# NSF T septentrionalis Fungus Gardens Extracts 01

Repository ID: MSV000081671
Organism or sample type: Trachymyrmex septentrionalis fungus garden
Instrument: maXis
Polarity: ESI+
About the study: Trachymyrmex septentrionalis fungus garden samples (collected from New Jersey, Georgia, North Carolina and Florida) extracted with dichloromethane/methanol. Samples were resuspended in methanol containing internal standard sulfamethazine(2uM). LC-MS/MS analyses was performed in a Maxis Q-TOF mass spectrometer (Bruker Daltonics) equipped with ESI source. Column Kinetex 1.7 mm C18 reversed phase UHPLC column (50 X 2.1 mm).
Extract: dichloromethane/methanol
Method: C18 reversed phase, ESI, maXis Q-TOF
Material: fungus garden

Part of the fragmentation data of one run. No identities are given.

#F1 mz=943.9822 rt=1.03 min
943.9941	999
786.3597	192
440.4643	179
684.2299	173
440.1021	165
720.4680	165
734.2032	160
630.8644	154
902.0026	131
433.4774	129
772.8702	129
735.8572	121
723.2866	113
723.2203	108

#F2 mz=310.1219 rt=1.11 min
207.0597	999
249.1559	396
223.0472	197
266.1305	149
247.0404	131
207.0940	124
250.1544	114
294.1316	114
233.0666	113
308.2871	104
251.0481	102
228.9058	80
208.0638	79
301.1465	78

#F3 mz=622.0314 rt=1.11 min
622.0281	999
539.9980	253
542.0184	129
490.8133	116
237.0359	111
261.0863	99
476.0001	99
368.0031	98
429.9140	98
410.8588	97
294.9084	85
474.7894	78
588.7770	78
249.1584	74

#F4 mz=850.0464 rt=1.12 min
807.9971	999
249.1599	183
809.0197	131
448.6898	111
409.9973	90
430.9229	87
361.0579	86
535.8114	80
663.8693	79
825.0665	79
669.6616	75
793.1957	72
694.9954	71
672.0105	68

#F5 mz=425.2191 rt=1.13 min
249.1585	999
250.1660	146
199.0499	116
269.0491	45
416.2835	40
285.9235	38
240.9643	30
298.8861	27
258.9786	27
330.9754	26
296.9975	24
299.1570	23

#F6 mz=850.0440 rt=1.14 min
808.0016	999
675.9943	135
249.1615	109
841.1059	108
779.1667	107
808.9977	85
848.0293	83
586.9114	80
722.7538	67
353.2678	65
642.0575	65
655.7621	65
586.5411	64
793.2369	64

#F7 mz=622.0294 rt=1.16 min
622.0328	999
558.0210	222
199.0502	144
398.9884	131
393.9739	121
506.9706	119
413.9857	118
350.8727	108
558.2911	105
474.8335	103
311.9083	99
360.9710	98
393.3809	94
415.9116	94

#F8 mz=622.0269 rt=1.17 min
622.0301	999
540.0099	162
417.8782	93
380.9327	85
477.9847	78
558.1351	78
438.0418	77
527.8941	73
414.8454	69
503.1570	69
413.0005	68
457.9889	65
535.1868	65
474.8890	62

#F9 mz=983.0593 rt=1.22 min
922.0099	999
249.1525	395
923.0090	384
812.4180	190
633.1016	182
544.7449	152
782.0768	138
581.0449	136
643.3607	136
767.8527	127
779.8710	126
980.0357	126
875.0877	120
732.5422	115

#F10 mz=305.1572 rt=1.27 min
305.1555	999
236.9948	179
185.0043	173
303.1827	163
289.1101	162
218.1505	136
245.1914	123
204.1507	115
229.9940	107
287.1542	58
241.0667	52

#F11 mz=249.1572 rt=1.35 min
249.1552	999
202.0577	132
231.1515	91
202.0126	69
187.0532	67
234.0930	50

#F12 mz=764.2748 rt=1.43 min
764.2711	999
590.9963	212
593.4219	202
652.9936	158
227.0446	154
578.9012	141
478.8985	130
369.9134	128
546.0020	113
484.7440	111
607.8810	108
530.9016	97
463.7852	95
556.7612	95

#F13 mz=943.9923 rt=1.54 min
943.9911	999
298.1422	137
561.8375	93
678.9446	89
534.9799	78
751.8748	78
794.2451	78
759.0007	75
530.7960	72
792.7864	71
586.8304	65
513.9352	64
816.9383	63
744.1400	60

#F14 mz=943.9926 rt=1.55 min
943.9979	999
693.9259	219
740.5734	194
200.1075	188
570.9424	178
800.2895	174
552.4913	165
293.0144	149
211.0927	145
481.4846	134
551.9893	128
776.6552	128
703.1323	126
726.7114	120

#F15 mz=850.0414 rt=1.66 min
808.0019	999
808.0583	132
808.9977	110
497.8285	90
591.9426	83
572.4869	80
808.7803	78
698.3931	61
344.7998	61
850.0425	61
793.2379	58
686.9881	53
802.9044	52
725.9527	51

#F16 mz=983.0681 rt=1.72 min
922.0073	999
923.0118	135
682.6636	132
924.0477	125
325.1229	109
339.0088	99
566.0222	98
925.4726	98
577.0645	96
437.0132	88
786.4302	88
244.8786	87
640.4830	85
594.1192	79

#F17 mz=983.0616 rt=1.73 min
922.0048	999
923.0106	275
267.1292	137
788.3497	121
494.5371	111
700.6603	111
649.9513	105
737.4996	101
764.0982	94
339.1726	93
922.1190	85
883.0259	76
921.9309	76
412.9793	74

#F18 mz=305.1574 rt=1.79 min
305.1559	999
223.0983	275
191.9689	232
290.1429	215
200.0586	212
228.9841	192
274.9734	192
217.9335	186
271.9223	183
273.9662	174
250.9377	148
204.9806	147
168.9834	145
206.9309	145

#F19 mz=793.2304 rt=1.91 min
793.2335	999
572.7491	230
612.8386	230
791.2504	212
333.0314	208
404.1765	198
498.4829	198
606.7488	163
679.6148	157
471.0511	149
488.7921	147
575.8245	141
236.1355	133
622.7672	128

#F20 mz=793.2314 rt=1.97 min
793.2374	999
259.9350	206
772.2621	142
791.2459	103
320.1644	100
611.0606	94
482.9499	92
391.0340	90
446.8360	86
605.1430	86
472.0789	83
697.9324	76
634.9001	75
544.0472	73

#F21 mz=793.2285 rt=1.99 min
793.2255	999
791.2512	243
772.2361	208
518.0665	180
572.8592	178
773.2675	174
635.4435	172
500.9848	162
272.9706	160
585.0190	152
226.1088	148
611.9036	144
329.0062	140
478.4068	140

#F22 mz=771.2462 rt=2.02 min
771.2427	999
599.1646	638
398.0863	538
754.2408	219
753.2525	215
542.1496	210
581.1468	200
743.2512	193
725.2346	186
579.1555	183
598.1715	174
218.0820	167
665.1815	164
327.0793	156

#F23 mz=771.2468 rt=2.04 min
771.2435	999
599.1506	258
398.0958	252
598.1764	226
753.2375	200
543.1450	186
544.1573	159
524.1469	153
743.2513	151
505.5244	144
338.1046	138
745.2501	137
450.8332	134
478.8538	126

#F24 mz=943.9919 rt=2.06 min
943.9921	999
440.8730	145
364.2965	144
361.9478	133
712.9112	106
586.9535	103
687.7100	102
897.2375	100
681.3793	99
795.8907	91
259.9401	90
260.0862	90
588.7035	90
237.1174	87

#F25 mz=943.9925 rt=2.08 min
943.9904	999
689.9283	109
871.2681	109
748.8481	101
306.1960	100
191.0130	97
342.9727	92
739.1495	77
610.7918	74
574.0300	70
761.1749	70
595.0502	69
726.8252	68
725.9178	50

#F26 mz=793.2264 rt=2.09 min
793.2307	999
791.2449	104
424.9690	103
430.8593	95
473.0522	86
758.9188	84
480.1290	75
660.1677	71
334.0090	68
399.0893	67
644.8851	67
475.0843	61
550.5138	59
388.0327	58

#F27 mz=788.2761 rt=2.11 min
771.2474	999
772.2438	290
484.1095	274
515.1739	225
408.8620	213
761.7012	213
440.1281	182
463.1528	180
420.4555	175
773.2397	168
554.8765	164
489.5687	160
599.1696	157
548.2162	150

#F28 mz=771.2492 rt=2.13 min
771.2456	999
455.1062	335
743.2535	273
599.1659	229
753.2427	226
398.0850	189
769.2555	151
725.2340	146
581.1610	137
744.2573	115
370.0982	113
570.1695	99
542.1322	96
524.1529	95

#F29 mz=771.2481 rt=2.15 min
771.2504	999
599.1582	353
455.1116	258
753.2497	254
398.0848	240
743.2649	209
628.2018	155
581.1470	125
598.1595	125
600.1819	117
754.2385	116
542.1329	113
554.1677	112
571.1561	106

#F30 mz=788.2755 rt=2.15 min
771.2455	999
772.2445	435
599.1588	138
581.1544	101
753.2242	101
413.0567	74
773.2495	74
499.2977	73
616.1855	65
645.9198	61
263.1952	60
569.1571	58
560.9736	57
565.0413	57
